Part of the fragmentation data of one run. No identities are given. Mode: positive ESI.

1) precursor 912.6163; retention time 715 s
226.951   36, 227.956   14, 249.161   16, 250.104   100, 251.103   19, 294.938   11, 362.923   16, 430.923   9, 559.462   10, 577.338   21, 685.431   28, 686.440   24, 864.600   10, 909.646   17

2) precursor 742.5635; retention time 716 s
201.002   17, 227.005   18, 271.118   11, 290.276   11, 292.236   11, 450.403   15, 486.391   100, 487.392   58, 488.388   37, 489.402   18, 534.972   12, 541.914   14, 685.604   13, 686.612   15

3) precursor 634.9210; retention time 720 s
159.042   41, 227.061   100, 295.083   13, 297.081   10, 363.103   89, 364.106   16, 431.123   84, 432.117   8, 499.141   22, 565.724   8, 567.172   11, 631.773   15, 632.780   19, 632.828   13

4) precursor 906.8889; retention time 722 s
159.040   20, 227.062   100, 250.221   19, 295.084   22, 363.101   44, 431.121   28, 499.146   20, 567.165   30, 635.188   43, 636.192   27, 703.200   36, 771.226   66, 903.993   36, 905.007   38

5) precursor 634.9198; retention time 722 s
146.041   8, 159.041   37, 209.221   9, 221.228   9, 227.059   100, 295.077   15, 363.100   54, 364.112   11, 429.968   8, 431.122   71, 432.124   18, 499.142   18, 631.772   16, 632.765   11

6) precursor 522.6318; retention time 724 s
122.131   33, 177.141   30, 204.257   30, 205.945   31, 225.015   42, 279.148   37, 320.950   38, 330.753   33, 358.353   32, 389.682   33, 454.673   40, 510.911   30, 520.551   36, 520.705   100

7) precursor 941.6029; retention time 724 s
159.003   68, 227.010   100, 363.017   41, 431.022   58, 514.359   36, 567.026   35, 635.027   42, 636.031   43, 661.376   62, 713.476   58, 771.053   40, 937.737   40, 938.891   34, 939.874   35

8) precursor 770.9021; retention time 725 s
146.120   8, 158.963   23, 193.085   9, 226.951   100, 289.214   8, 294.962   9, 362.922   17, 377.293   11, 430.912   42, 498.902   25, 566.887   27, 634.873   13, 635.888   9, 672.329   8

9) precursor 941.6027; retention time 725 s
158.965   21, 226.951   100, 277.142   22, 362.922   27, 430.917   38, 498.893   19, 544.224   17, 665.274   22, 685.441   17, 877.505   18, 937.511   20, 938.505   18, 938.528   31, 938.868   18

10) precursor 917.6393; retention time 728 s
159.001   28, 227.005   84, 431.021   29, 552.406   31, 566.391   31, 579.396   72, 580.402   39, 591.405   37, 607.402   25, 639.433   100, 640.431   31, 885.765   30, 915.878   26, 915.929   28

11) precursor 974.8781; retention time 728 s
227.006   100, 363.011   23, 431.024   20, 499.013   13, 528.392   9, 573.340   10, 635.013   9, 635.044   13, 703.038   35, 704.038   13, 771.044   9, 839.047   13, 907.049   10, 953.728   10

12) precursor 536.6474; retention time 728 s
109.132   42, 309.181   42, 363.411   49, 405.003   44, 463.509   40, 478.915   40, 492.659   41, 494.653   89, 520.670   71, 530.796   39, 533.963   100, 534.513   42, 534.584   100, 534.724   39

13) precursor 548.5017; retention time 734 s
147.993   30, 181.167   27, 227.064   99, 232.045   27, 331.299   30, 365.441   27, 421.082   28, 431.121   78, 511.576   29, 545.625   100, 545.719   64, 546.659   41, 546.688   29, 546.741   77

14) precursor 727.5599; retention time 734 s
685.766   100, 686.768   58, 687.772   13

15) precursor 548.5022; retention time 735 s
158.815   36, 161.129   34, 250.224   34, 327.387   34, 343.295   34, 427.690   37, 450.323   32, 488.681   36, 545.624   59, 545.719   100, 545.765   43, 546.714   59, 546.751   81, 546.846   38

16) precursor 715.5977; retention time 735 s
207.035   42, 227.061   100, 243.794   39, 250.248   38, 283.347   34, 349.019   34, 363.095   49, 448.119   41, 494.807   40, 498.515   34, 516.156   58, 712.918   38, 713.896   40, 713.933   45

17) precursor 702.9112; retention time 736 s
159.039   26, 227.061   100, 229.067   8, 363.100   40, 364.107   11, 365.109   8, 431.122   69, 432.125   16, 466.748   10, 499.141   15, 551.605   13, 567.159   14, 699.828   8, 699.897   9

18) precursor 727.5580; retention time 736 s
685.765   100, 686.771   43, 687.774   12

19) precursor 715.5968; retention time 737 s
129.019   35, 227.060   100, 243.041   65, 253.000   41, 300.206   34, 448.115   54, 549.735   34, 596.152   36, 644.668   32, 651.177   33, 656.758   36, 711.875   38, 713.992   53, 714.091   38

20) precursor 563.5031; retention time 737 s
91.017   16, 157.066   10, 159.039   51, 227.060   100, 295.082   17, 328.998   12, 352.257   10, 363.102   58, 381.444   10, 431.118   31, 462.501   11, 467.764   13, 555.730   10, 560.786   17

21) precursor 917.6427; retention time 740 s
503.483   30, 521.499   22, 552.535   23, 565.514   36, 566.523   23, 579.535   100, 580.542   63, 606.535   28, 607.543   57, 608.549   30, 639.586   67, 640.589   38, 885.982   30, 886.980   22

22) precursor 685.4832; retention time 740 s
184.979   37, 309.387   40, 337.413   39, 338.719   44, 481.458   38, 591.969   43, 602.320   43, 620.695   39, 640.055   50, 665.796   39, 669.752   45, 682.887   39, 683.849   100, 683.891   41

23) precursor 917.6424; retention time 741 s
503.483   27, 521.500   26, 552.534   37, 565.513   55, 566.514   20, 579.536   100, 580.540   40, 606.536   30, 607.543   66, 608.548   31, 639.583   89, 640.587   32, 885.974   46, 886.974   25

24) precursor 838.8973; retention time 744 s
159.040   20, 227.059   100, 228.063   14, 229.065   9, 295.077   21, 363.099   23, 431.121   44, 499.143   34, 567.162   65, 568.159   11, 635.180   34, 703.202   57, 704.197   17, 771.227   21

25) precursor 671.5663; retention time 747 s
159.039   18, 199.210   15, 201.049   16, 227.060   68, 264.248   16, 281.299   16, 306.275   18, 327.238   17, 363.102   34, 364.134   30, 405.358   18, 668.078   15, 668.832   15, 669.786   100

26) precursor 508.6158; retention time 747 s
125.119   41, 135.115   38, 159.037   49, 163.016   53, 227.065   69, 305.042   40, 305.853   35, 307.083   45, 371.339   100, 438.483   34, 439.361   70, 440.243   40, 453.807   40, 506.803   100

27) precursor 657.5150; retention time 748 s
178.212   9, 227.057   16, 250.981   9, 395.096   10, 431.107   19, 443.486   11, 457.063   10, 537.702   8, 589.762   100, 590.762   43, 591.770   10, 592.783   11, 655.809   11, 655.846   9

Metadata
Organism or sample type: Cyanobacteria
Mass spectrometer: maXis
Preparation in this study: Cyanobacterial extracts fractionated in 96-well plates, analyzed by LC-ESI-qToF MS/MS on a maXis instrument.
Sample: method: LC-ESI-qToF MS/MS, maXis
Data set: Cyanobacteria
